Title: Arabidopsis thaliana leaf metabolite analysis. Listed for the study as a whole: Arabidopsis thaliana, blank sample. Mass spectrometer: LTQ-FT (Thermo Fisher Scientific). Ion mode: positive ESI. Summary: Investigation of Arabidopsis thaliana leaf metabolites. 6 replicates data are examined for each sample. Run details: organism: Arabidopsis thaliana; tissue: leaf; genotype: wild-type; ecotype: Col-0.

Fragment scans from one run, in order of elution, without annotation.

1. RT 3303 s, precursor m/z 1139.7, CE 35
strong (>30%): 1081.6 1082.6 1121.6
medium (5-30%): 1122.6
weak (<5%): 1010.5 1111.6

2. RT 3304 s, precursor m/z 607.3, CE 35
strong (>30%): 395.2
medium (5-30%): 363.2 393.2 394.3 396.2

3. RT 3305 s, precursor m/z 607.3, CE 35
strong (>30%): 395.1
medium (5-30%): 363.1 393.2 396.2

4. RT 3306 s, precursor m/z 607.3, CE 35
strong (>30%): 395.1
medium (5-30%): 363.2 393.2 396.3

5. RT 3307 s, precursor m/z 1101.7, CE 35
strong (>30%): 665.3 1043.3
medium (5-30%): 485.3 486.2 607.2 647.3 666.3 834.3 892.4 1044.5 1083.6 1084.7
weak (<5%): 648.3 891.4

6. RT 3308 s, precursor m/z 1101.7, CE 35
strong (>30%): 665.3 666.3 1043.4
medium (5-30%): 485.3 486.3 607.3 647.2 648.3 834.3 891.5 892.5 1044.5 1083.6 1084.5

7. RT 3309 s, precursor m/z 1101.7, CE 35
strong (>30%): 665.2 1043.4
medium (5-30%): 339.1 485.2 486.2 607.4 647.2 666.2 892.4 1044.5 1064.6 1083.6 1084.8
weak (<5%): 648.3

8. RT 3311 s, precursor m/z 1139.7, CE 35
strong (>30%): 1081.6 1082.6 1121.6
medium (5-30%): 1083.6 1122.6
weak (<5%): 1010.5 1112.6

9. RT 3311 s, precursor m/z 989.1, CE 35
strong (>30%): 888.7 889.7 923.8 924.7 925.6 938.8 950.5 951.6 952.6 956.7 968.9 969.7 970.5 971.5

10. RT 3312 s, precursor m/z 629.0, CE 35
strong (>30%): 529.9 531.1 566.9 583.0 583.9 584.8 585.9 609.3 610.2 611.0
medium (5-30%): 528.8 566.0 567.8 580.8

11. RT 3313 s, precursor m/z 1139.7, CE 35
strong (>30%): 1081.6 1082.6 1121.6
medium (5-30%): 1122.6
weak (<5%): 1010.5 1011.5 1053.6 1054.6 1083.7 1119.4

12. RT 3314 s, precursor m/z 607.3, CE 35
strong (>30%): 395.2
medium (5-30%): 363.2 393.3 396.2
weak (<5%): 575.2

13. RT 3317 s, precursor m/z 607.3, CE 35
strong (>30%): 395.2
medium (5-30%): 363.2 393.2 394.6 396.2
weak (<5%): 575.3

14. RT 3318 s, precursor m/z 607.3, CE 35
strong (>30%): 395.2
medium (5-30%): 363.2 393.2 396.2

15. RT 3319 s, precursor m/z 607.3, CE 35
strong (>30%): 395.2
medium (5-30%): 363.2 393.2 396.2

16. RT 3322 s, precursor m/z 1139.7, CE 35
strong (>30%): 1081.5 1082.6 1121.6
medium (5-30%): 1083.6 1122.6
weak (<5%): 1111.6

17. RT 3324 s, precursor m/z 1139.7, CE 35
strong (>30%): 1081.6 1082.6 1121.6
medium (5-30%): 1083.5 1122.6
weak (<5%): 1010.6 1011.5

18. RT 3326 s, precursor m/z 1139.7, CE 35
strong (>30%): 1081.6 1082.6 1121.6
medium (5-30%): 1010.5 1083.7 1122.5
weak (<5%): 1111.6

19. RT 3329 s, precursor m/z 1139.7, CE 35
strong (>30%): 1081.6 1082.6 1121.6
medium (5-30%): 1083.6 1122.6
weak (<5%): 1010.5 1053.4 1123.7

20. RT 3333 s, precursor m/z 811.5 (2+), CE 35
strong (>30%): 680.0 736.6
medium (5-30%): 666.1 681.1 722.7 737.4 788.0 793.1 801.6 1065.5 1164.5 1165.6 1221.6
weak (<5%): 789.0

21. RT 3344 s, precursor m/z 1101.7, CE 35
strong (>30%): 665.3 1043.4
medium (5-30%): 485.2 486.2 607.3 647.2 666.3 859.3 891.5 892.3 1083.6 1084.6
weak (<5%): 339.2 834.3

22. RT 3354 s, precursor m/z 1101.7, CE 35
strong (>30%): 665.3 1043.4
medium (5-30%): 339.2 485.3 486.3 607.3 647.2 648.4 666.3 834.3 891.5 892.4 1083.6 1084.5

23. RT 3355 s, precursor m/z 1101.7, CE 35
strong (>30%): 665.3 1043.4
medium (5-30%): 339.2 391.3 632.3 647.4 648.3 666.3 891.7 892.6 1044.4 1076.6 1083.4 1084.5

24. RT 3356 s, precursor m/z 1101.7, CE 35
strong (>30%): 665.3 1043.5
medium (5-30%): 339.3 485.2 486.3 607.1 647.3 648.4 666.4 891.4 892.4 1044.5 1083.5 1084.6

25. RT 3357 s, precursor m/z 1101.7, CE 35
strong (>30%): 665.3 1043.5
medium (5-30%): 339.2 485.3 486.3 607.3 647.3 648.3 666.2 891.6 892.4 1044.6 1083.6 1084.7

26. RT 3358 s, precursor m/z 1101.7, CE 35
strong (>30%): 665.2 1043.4
medium (5-30%): 485.3 486.3 607.3 647.3 666.3 891.5 892.4 1044.4 1083.6 1084.7
weak (<5%): 648.4 834.4

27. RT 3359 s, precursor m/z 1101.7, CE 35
strong (>30%): 665.3 1043.4
medium (5-30%): 339.2 485.4 486.4 504.2 607.3 647.3 666.3 891.6 892.4 1083.5 1084.6
weak (<5%): 834.4

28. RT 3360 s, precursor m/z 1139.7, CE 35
strong (>30%): 1081.6 1082.6 1121.6
medium (5-30%): 1122.6
weak (<5%): 1010.6 1111.6

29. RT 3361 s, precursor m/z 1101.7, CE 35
strong (>30%): 665.2 1043.4
medium (5-30%): 339.2 485.3 486.3 607.3 647.3 648.3 666.3 892.4 1083.5 1084.6
weak (<5%): 632.2 834.4

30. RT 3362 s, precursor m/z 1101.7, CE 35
strong (>30%): 665.3 1043.4
medium (5-30%): 485.3 486.3 607.4 647.3 666.4 834.3 892.4 1083.5 1084.6
weak (<5%): 339.2 891.5 1044.5

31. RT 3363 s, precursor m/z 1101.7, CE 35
strong (>30%): 665.3 666.3 1043.5
medium (5-30%): 485.2 486.1 607.3 647.3 648.2 834.0 859.4 892.5 1044.5 1083.6 1084.6

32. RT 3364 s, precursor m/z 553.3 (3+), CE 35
strong (>30%): 575.5 632.0 690.5
medium (5-30%): 460.5 519.9 529.5 533.5 541.9 622.0 676.9 681.6 691.4 701.2 733.0

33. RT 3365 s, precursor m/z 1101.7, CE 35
strong (>30%): 665.3 1043.4
medium (5-30%): 339.3 485.3 486.3 607.4 647.3 648.4 666.3 834.3 892.5 1044.5 1083.6 1084.6

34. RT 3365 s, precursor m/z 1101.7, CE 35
strong (>30%): 665.2 1043.4
medium (5-30%): 339.2 485.3 486.2 607.3 647.3 648.3 666.4 891.4 892.4 1044.6 1083.6 1084.5

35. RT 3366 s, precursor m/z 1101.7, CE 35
strong (>30%): 665.3 1043.4
medium (5-30%): 485.3 486.2 607.2 647.3 648.3 666.3 892.2 1083.6 1084.7
weak (<5%): 339.2 632.2 834.3

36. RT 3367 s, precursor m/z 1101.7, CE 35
strong (>30%): 665.3 666.3 1043.4
medium (5-30%): 391.6 485.2 486.4 607.3 647.3 892.3 1044.6 1083.7 1084.7
weak (<5%): 598.3 648.2

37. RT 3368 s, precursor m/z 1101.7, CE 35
strong (>30%): 665.2 666.3 1043.4
medium (5-30%): 339.1 485.2 486.2 607.3 647.3 834.4 891.3 892.4 1044.5 1083.6 1084.5

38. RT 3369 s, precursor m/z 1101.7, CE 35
strong (>30%): 665.3 1043.4
medium (5-30%): 485.3 486.2 504.3 607.2 647.2 648.3 666.3 859.4 891.5 892.4 1083.5 1084.6

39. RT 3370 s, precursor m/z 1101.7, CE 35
strong (>30%): 665.3 1043.4
medium (5-30%): 485.3 486.2 607.3 632.3 647.2 666.3 834.4 892.3 1083.6 1084.7
weak (<5%): 339.2 648.4

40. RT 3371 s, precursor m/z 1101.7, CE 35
strong (>30%): 665.3 666.3 1043.4 1083.6
medium (5-30%): 339.3 485.2 486.4 607.3 647.3 891.4 892.4 1044.3 1084.7
weak (<5%): 816.3

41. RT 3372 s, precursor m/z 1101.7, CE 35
strong (>30%): 665.3 1043.4
medium (5-30%): 485.2 486.3 607.2 632.3 647.2 648.3 666.4 891.7 892.4 1044.4 1083.6 1084.7

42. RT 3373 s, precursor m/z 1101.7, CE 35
strong (>30%): 665.2 1043.4
medium (5-30%): 339.2 485.2 486.2 607.3 647.3 666.4 891.7 892.4 1083.6 1084.6
weak (<5%): 648.3 834.3

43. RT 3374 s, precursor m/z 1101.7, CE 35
strong (>30%): 665.2 1043.4
medium (5-30%): 339.1 485.3 486.2 607.2 647.3 666.4 834.4 891.4 892.3 1083.5 1084.7
weak (<5%): 648.3

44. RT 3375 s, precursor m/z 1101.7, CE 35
strong (>30%): 665.2 1043.4
medium (5-30%): 339.2 485.3 486.2 607.2 647.3 648.3 666.3 891.4 892.4 1044.4 1083.6 1084.6

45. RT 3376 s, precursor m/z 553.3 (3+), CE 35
strong (>30%): 541.8 575.5 631.8 632.5 676.4 690.5
medium (5-30%): 451.5 529.5 533.4 621.7 677.5 691.4 701.4 747.0

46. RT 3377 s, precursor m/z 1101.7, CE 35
strong (>30%): 665.2 1043.4
medium (5-30%): 339.2 485.3 486.2 607.3 632.3 647.3 666.3 891.5 892.4 1083.5 1084.7
weak (<5%): 648.3

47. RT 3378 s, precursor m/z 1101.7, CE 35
strong (>30%): 665.3 1043.4
medium (5-30%): 485.3 486.2 504.2 607.3 647.2 648.1 666.3 834.4 892.2 1044.4 1083.6 1084.7

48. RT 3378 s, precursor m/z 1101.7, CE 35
strong (>30%): 665.3 1043.4
medium (5-30%): 485.2 486.3 607.3 647.3 648.3 666.3 891.4 892.4 1083.6 1084.6
weak (<5%): 834.3 859.3

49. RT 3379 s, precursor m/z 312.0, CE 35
strong (>30%): 204.1 246.0 247.1 248.0 270.0 282.0 283.1 284.0
medium (5-30%): 177.1 244.0 245.2 268.0 269.1 285.1

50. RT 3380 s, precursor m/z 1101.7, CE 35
strong (>30%): 665.3 1043.4
medium (5-30%): 485.3 486.2 607.3 647.3 666.4 834.4 892.3 1083.5 1084.6
weak (<5%): 632.3 648.3 1044.5

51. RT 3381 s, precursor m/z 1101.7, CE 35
strong (>30%): 665.3 1043.4
medium (5-30%): 339.2 485.3 486.3 607.3 647.3 648.4 666.3 891.4 892.4 1083.7 1084.7
weak (<5%): 632.4

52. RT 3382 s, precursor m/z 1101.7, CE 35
strong (>30%): 665.3
medium (5-30%): 339.2 485.3 486.4 607.3 632.2 647.3 648.2 666.3 892.4 1043.4 1044.5 1083.5 1084.7

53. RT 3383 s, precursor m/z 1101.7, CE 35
strong (>30%): 665.2 1043.4
medium (5-30%): 339.2 485.3 486.4 607.3 647.3 648.3 666.3 891.6 892.4 1044.4 1083.6 1084.6

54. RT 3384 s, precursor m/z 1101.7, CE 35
strong (>30%): 665.2 1043.4
medium (5-30%): 485.2 486.2 607.3 647.3 666.4 892.4 1044.5 1083.5 1084.7
weak (<5%): 648.4 859.3 891.1

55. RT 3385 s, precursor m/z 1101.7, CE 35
strong (>30%): 665.3 1043.5
medium (5-30%): 339.2 485.3 486.2 607.3 647.2 648.3 666.4 891.4 892.4 1044.4 1083.5 1084.6

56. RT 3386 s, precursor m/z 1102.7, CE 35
strong (>30%): 665.3 666.3 1043.4
medium (5-30%): 339.2 485.3 486.4 607.3 647.1 648.2 892.3 893.4 1044.5 1083.5 1084.5

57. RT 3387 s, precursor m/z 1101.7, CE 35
strong (>30%): 665.3 1043.4
medium (5-30%): 339.3 485.3 486.3 607.3 632.3 647.3 666.2 892.4 1083.5 1084.5
weak (<5%): 834.4 891.4

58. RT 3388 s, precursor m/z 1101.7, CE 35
strong (>30%): 665.3 666.3 1043.5
medium (5-30%): 485.3 486.2 607.3 647.3 648.3 892.4 893.5 1044.4 1083.6 1084.6
weak (<5%): 891.4

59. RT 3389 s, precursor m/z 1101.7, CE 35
strong (>30%): 665.3 1043.4
medium (5-30%): 339.2 485.3 486.2 607.3 647.3 666.3 891.6 892.4 1083.6 1084.6
weak (<5%): 648.3 834.4

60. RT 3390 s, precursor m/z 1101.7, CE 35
strong (>30%): 665.2 666.4 1043.4
medium (5-30%): 339.2 485.3 486.3 607.3 647.2 648.3 892.5 988.6 1044.4 1083.6 1084.7

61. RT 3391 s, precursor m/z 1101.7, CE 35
strong (>30%): 665.3 1043.4
medium (5-30%): 339.2 485.3 486.2 607.3 647.3 666.4 891.5 892.4 1083.5 1084.7
weak (<5%): 632.3 648.3

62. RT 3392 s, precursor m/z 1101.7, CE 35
strong (>30%): 665.2 1043.4
medium (5-30%): 485.2 486.2 607.3 647.3 666.4 891.5 892.4 1083.6 1084.6
weak (<5%): 632.3 648.3 745.2

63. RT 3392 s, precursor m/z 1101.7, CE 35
strong (>30%): 665.3 1043.4
medium (5-30%): 339.2 485.3 486.3 607.3 647.3 648.4 666.4 834.4 891.5 892.4 1083.6 1084.7

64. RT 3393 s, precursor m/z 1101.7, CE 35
strong (>30%): 665.3 1043.4
medium (5-30%): 339.2 485.3 486.3 607.3 647.3 648.2 666.2 891.4 892.4 1083.5 1084.6
weak (<5%): 632.3

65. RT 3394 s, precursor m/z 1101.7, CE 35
strong (>30%): 665.3 1043.4
medium (5-30%): 339.2 485.3 486.2 607.2 647.3 648.4 666.3 892.4 1083.5 1084.6
weak (<5%): 834.3 891.4

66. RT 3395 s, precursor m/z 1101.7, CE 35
strong (>30%): 665.2 666.3 1043.4
medium (5-30%): 485.3 486.2 504.2 607.3 647.3 648.3 892.3 893.4 1044.4 1083.5 1084.6

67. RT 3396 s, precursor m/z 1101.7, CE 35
strong (>30%): 665.3 1043.4
medium (5-30%): 339.3 485.3 486.3 607.3 647.3 666.3 834.4 891.5 892.4 1083.5 1084.7
weak (<5%): 632.4

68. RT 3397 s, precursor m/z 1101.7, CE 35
strong (>30%): 665.3 1043.4
medium (5-30%): 339.2 485.3 486.2 607.2 647.3 666.3 892.4 1083.6 1084.7
weak (<5%): 504.3 648.3 834.4

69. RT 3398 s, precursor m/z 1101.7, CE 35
strong (>30%): 665.3 1043.4
medium (5-30%): 339.2 485.3 486.3 607.3 647.3 648.3 666.2 892.3 1044.4 1083.6 1084.5
weak (<5%): 834.3

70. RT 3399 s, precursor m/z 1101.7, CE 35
strong (>30%): 665.3 1043.4
medium (5-30%): 485.2 486.2 607.3 647.3 648.3 666.3 892.3 1083.6 1084.6
weak (<5%): 834.3 859.4 891.4

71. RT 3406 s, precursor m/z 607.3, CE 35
strong (>30%): 395.2
medium (5-30%): 363.2 396.2
weak (<5%): 393.3

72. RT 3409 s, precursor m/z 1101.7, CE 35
strong (>30%): 485.1 665.3 666.4 1043.5 1083.5
medium (5-30%): 438.2 485.9 504.3 607.3 647.6 1003.8 1041.6 1064.8 1084.4
